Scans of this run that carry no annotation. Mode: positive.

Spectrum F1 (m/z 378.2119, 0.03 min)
# ProductMz	INTENSITY
95.1048	186
97.0810	312
99.0877	851
113.1106	523
115.0409	691
137.1272	182
141.0941	334
142.0531	185
155.1597	181
157.0419	455
248.2554	443
295.2430	214
318.2878	205
320.2170	174
343.1041	258
359.3200	290
360.2629	682
361.2319	1000

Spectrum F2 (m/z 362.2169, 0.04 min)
# ProductMz	INTENSITY
97.1323	142
99.0475	248
101.1084	133
109.0457	65
111.0975	141
113.0836	180
115.0663	106
141.1797	57
157.1060	212
215.1422	58
232.1706	118
295.2835	59
302.3279	72
326.2926	55
327.2227	140
343.2953	61
344.2684	202
345.2092	1000

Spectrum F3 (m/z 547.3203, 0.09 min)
# ProductMz	INTENSITY
289.2369	119
303.0525	129
341.2834	118
343.3367	111
357.2495	171
415.2872	107
417.3405	420
427.1246	149
443.3957	117
459.3221	193
471.3435	189
473.3768	112
487.3374	155
489.3854	167
503.2687	200
512.3698	298
529.4027	1000
530.3505	477

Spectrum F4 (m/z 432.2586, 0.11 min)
# ProductMz	INTENSITY
99.0220	64
109.1477	83
113.1385	102
125.1394	59
213.1911	59
275.3193	63
282.2249	58
303.2295	96
313.1861	103
320.8055	69
335.0873	85
373.1174	154
375.2851	78
387.4417	76
397.2896	155
398.2977	117
415.3802	792
416.2623	1000

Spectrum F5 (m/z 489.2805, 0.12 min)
# ProductMz	INTENSITY
123.1322	90
299.1649	99
357.1624	84
359.2663	156
369.1601	156
389.2209	74
401.2213	161
415.1436	70
429.3338	155
430.5171	81
431.1394	95
443.1872	79
453.3709	220
454.2821	143
470.2695	89
471.2678	1000
472.2684	543
480.9003	418

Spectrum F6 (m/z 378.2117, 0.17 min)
# ProductMz	INTENSITY
97.0975	416
99.1106	811
101.0863	436
111.1499	234
113.0778	407
115.0251	721
123.1505	266
141.1185	404
155.1476	152
157.1700	680
171.0859	151
248.2293	535
318.2858	164
332.3010	171
343.1249	164
359.2761	222
360.2447	1000
361.1518	806

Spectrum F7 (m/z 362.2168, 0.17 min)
# ProductMz	INTENSITY
97.1011	146
99.0578	193
101.1147	92
111.0456	59
113.0982	123
115.0803	76
121.1442	33
123.0310	90
141.1487	59
157.0213	109
232.1324	49
287.2155	40
302.0703	51
327.2312	93
343.3808	71
344.2900	107
345.1998	1000
347.0923	33

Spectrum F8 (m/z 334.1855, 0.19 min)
# ProductMz	INTENSITY
97.1352	249
101.1364	207
109.0975	103
111.1508	107
113.0102	185
115.0995	328
139.1650	80
149.0247	199
153.1784	122
157.1145	174
167.1676	92
169.0269	275
171.2238	372
274.2040	157
288.2565	81
299.1515	196
316.3116	509
317.1930	1000

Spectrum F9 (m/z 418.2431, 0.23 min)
# ProductMz	INTENSITY
123.1599	98
249.1462	63
275.2766	51
277.2471	49
305.2605	65
331.2766	60
342.3190	55
359.3117	234
361.2782	70
363.2448	84
373.2152	110
375.3234	65
383.3111	85
384.3456	159
391.3775	57
400.4489	86
401.3120	1000
402.2709	357

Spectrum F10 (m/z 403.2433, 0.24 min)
# ProductMz	INTENSITY
123.1593	72
177.1997	103
197.1792	127
271.1986	162
273.1649	70
283.3058	181
311.2769	83
315.1570	81
326.3067	70
329.2694	117
343.2823	110
345.1525	73
357.1863	174
367.2562	182
374.9977	79
384.2717	84
385.2672	1000
386.2543	679

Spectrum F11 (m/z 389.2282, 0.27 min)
# ProductMz	INTENSITY
123.0431	53
185.0723	70
255.0844	53
269.1552	62
290.9205	65
301.0430	83
325.2312	60
327.2171	49
329.2328	124
331.2613	121
343.2473	125
344.3212	52
345.2351	55
347.3070	53
353.2663	102
354.2469	113
371.2106	1000
372.1948	909

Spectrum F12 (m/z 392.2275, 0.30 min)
# ProductMz	INTENSITY
97.0950	159
99.0174	241
111.1421	113
113.0244	390
115.1541	169
123.1095	129
125.1178	116
127.0260	127
149.1154	115
157.1245	250
169.1592	168
329.2017	103
332.2803	114
333.9589	116
357.2160	341
373.2173	205
374.2422	907
375.1580	1000

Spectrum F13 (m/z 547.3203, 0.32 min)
# ProductMz	INTENSITY
123.1262	136
169.0956	158
311.3195	159
341.2417	184
343.2177	162
417.2581	509
427.2215	174
449.1038	182
459.3972	205
487.4175	261
489.1809	297
501.3267	131
503.2095	231
511.2396	205
512.2769	325
528.5649	208
529.4031	1000
530.3338	489

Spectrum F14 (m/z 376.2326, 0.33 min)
# ProductMz	INTENSITY
97.1064	117
99.0606	405
109.1238	43
113.1413	127
115.0574	81
123.1533	69
141.1428	42
157.1117	477
169.1724	122
171.1360	70
181.0961	53
299.2332	90
301.1678	51
316.1585	43
325.2111	46
341.3109	422
358.3523	234
359.2273	1000

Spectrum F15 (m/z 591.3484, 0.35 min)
# ProductMz	INTENSITY
387.2089	132
401.2582	168
421.2350	146
459.2290	161
461.3266	433
491.4652	116
493.2539	201
497.3994	111
503.3833	223
515.3803	192
517.3688	114
531.3933	248
533.3614	191
547.4880	136
556.4092	121
572.6206	114
573.4583	1000
574.4618	265

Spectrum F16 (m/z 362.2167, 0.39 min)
# ProductMz	INTENSITY
97.0737	198
99.0194	275
101.0005	194
111.1047	87
113.0654	229
115.0776	164
123.0425	107
141.1068	63
153.0483	45
157.1351	116
181.1409	50
232.0984	102
274.1265	42
295.2458	50
326.2752	57
327.2384	136
344.3279	319
345.1435	1000

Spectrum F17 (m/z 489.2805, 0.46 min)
# ProductMz	INTENSITY
255.1854	140
305.2416	88
315.1053	92
357.1812	110
359.2728	217
369.4067	193
391.2193	115
401.2702	229
407.3008	94
412.2910	107
414.7588	101
431.3485	206
453.3469	183
454.3716	212
470.6845	232
471.3858	1000
472.3371	641
480.9389	413

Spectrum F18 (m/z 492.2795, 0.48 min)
# ProductMz	INTENSITY
113.0428	306
123.0912	326
137.1802	133
141.1497	159
157.1488	315
169.1433	123
248.2606	150
319.1823	184
362.3154	606
415.2075	202
418.4567	133
432.3292	593
434.3537	125
456.4698	180
457.3151	521
473.5289	377
474.3998	769
475.2919	1000

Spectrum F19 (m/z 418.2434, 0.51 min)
# ProductMz	INTENSITY
96.9360	88
99.0581	99
123.0841	93
179.2089	64
275.0810	76
299.2813	58
319.2708	59
331.2430	132
342.2481	72
345.3531	78
359.2598	129
361.2264	116
373.3064	93
375.2526	59
383.2773	180
384.3638	96
401.2037	1000
402.2466	279

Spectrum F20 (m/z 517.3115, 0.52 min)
# ProductMz	INTENSITY
195.0911	136
255.1823	130
300.2396	163
311.0679	209
327.2846	257
329.2415	247
357.2744	173
385.2731	142
387.2186	320
397.2113	206
401.2349	179
429.3356	217
443.2430	251
457.1791	344
459.3195	218
482.2595	220
499.2368	1000
500.2738	657

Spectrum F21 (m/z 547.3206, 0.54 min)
# ProductMz	INTENSITY
255.0633	121
285.1505	127
343.0223	133
401.2054	154
417.3469	473
427.2207	212
433.3179	118
459.2628	277
471.3687	168
473.3428	118
487.2583	249
489.4203	199
503.2244	146
512.3774	241
515.3592	128
528.5192	240
529.3731	1000
530.4283	475

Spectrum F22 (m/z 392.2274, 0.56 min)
# ProductMz	INTENSITY
99.1294	177
111.1521	94
113.1026	247
115.1232	105
123.0572	159
125.1521	119
127.0907	104
141.1660	93
157.0997	238
169.0675	105
280.1612	84
329.2360	101
332.3817	81
356.2688	93
357.1702	316
373.3413	185
374.2982	584
375.2280	1000

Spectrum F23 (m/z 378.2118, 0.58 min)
# ProductMz	INTENSITY
99.0388	1000
101.1311	399
113.0296	447
115.0921	671
123.1039	289
137.1563	133
141.1637	504
155.1963	240
157.1560	690
190.9520	224
221.1960	166
248.2489	688
287.2691	143
315.2595	173
320.3403	155
342.2063	141
360.2911	934
361.1929	873

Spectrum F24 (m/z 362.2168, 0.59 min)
# ProductMz	INTENSITY
97.0180	197
99.1333	313
101.0957	110
111.1501	124
113.1428	172
115.0832	137
123.1490	87
141.1396	60
157.1357	115
181.1996	53
232.2348	66
285.2758	64
287.0713	85
295.3537	59
327.2977	137
343.3182	71
344.2773	229
345.1756	1000

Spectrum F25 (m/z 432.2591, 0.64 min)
# ProductMz	INTENSITY
99.0643	90
123.0716	79
153.1848	80
229.2271	75
261.2933	66
303.1724	95
319.3563	68
333.2969	92
345.1683	118
373.2702	144
382.3238	67
387.4373	123
389.3436	78
391.3673	68
397.3512	153
398.2964	200
415.3552	947
416.3347	1000

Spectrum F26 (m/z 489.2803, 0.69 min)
# ProductMz	INTENSITY
255.2144	108
269.1053	113
283.1884	127
287.1984	105
341.1274	144
359.2954	186
369.3384	188
395.3651	123
401.2711	119
427.2471	149
431.4008	128
445.2061	122
453.3676	238
454.2628	230
470.4144	169
471.3001	1000
472.3792	761
480.8574	470

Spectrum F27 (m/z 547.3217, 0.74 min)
# ProductMz	INTENSITY
123.0486	128
341.3045	184
343.3014	163
357.2107	125
415.2572	148
417.2446	706
427.3353	218
443.4130	132
449.1807	208
459.4568	231
471.3899	136
487.1816	362
489.3707	166
501.3553	170
511.5174	151
512.3804	330
529.3679	1000
530.3000	640

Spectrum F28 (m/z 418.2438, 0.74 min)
# ProductMz	INTENSITY
99.0437	1000
100.0497	460
103.1174	471
121.1004	771
123.0806	975
153.0905	565
160.0259	402
177.7812	539
189.8268	444
231.1014	622
291.0014	579
401.1848	568
401.2175	553

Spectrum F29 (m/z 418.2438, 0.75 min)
# ProductMz	INTENSITY
94.9905	55
113.1298	47
123.1603	84
127.0456	74
221.1860	54
255.1827	65
286.8570	51
305.0631	56
319.2206	90
321.3246	47
359.2404	195
361.2890	103
373.2572	107
383.1709	133
384.1639	151
391.2891	49
401.1776	1000
402.2086	344

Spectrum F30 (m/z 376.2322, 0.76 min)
# ProductMz	INTENSITY
97.0165	136
99.0271	441
101.0899	56
111.0928	70
113.1361	105
115.0634	76
123.1413	111
125.1145	72
141.0511	95
157.0582	506
167.1862	56
169.1002	97
299.1981	114
316.2460	56
341.2520	438
357.2477	108
358.3413	288
359.1859	1000

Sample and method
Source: Homo sapiens
Acquired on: LTQ Orbitrap Velos
Preparation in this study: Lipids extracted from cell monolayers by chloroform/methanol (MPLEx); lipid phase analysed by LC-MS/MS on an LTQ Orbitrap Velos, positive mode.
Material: hepatocarcinoma cell line cells
Time: 72 h
Method: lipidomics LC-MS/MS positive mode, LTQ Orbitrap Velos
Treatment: Ebola virus infection
Extract: chloroform/methanol lipid phase (MPLEx)
Study: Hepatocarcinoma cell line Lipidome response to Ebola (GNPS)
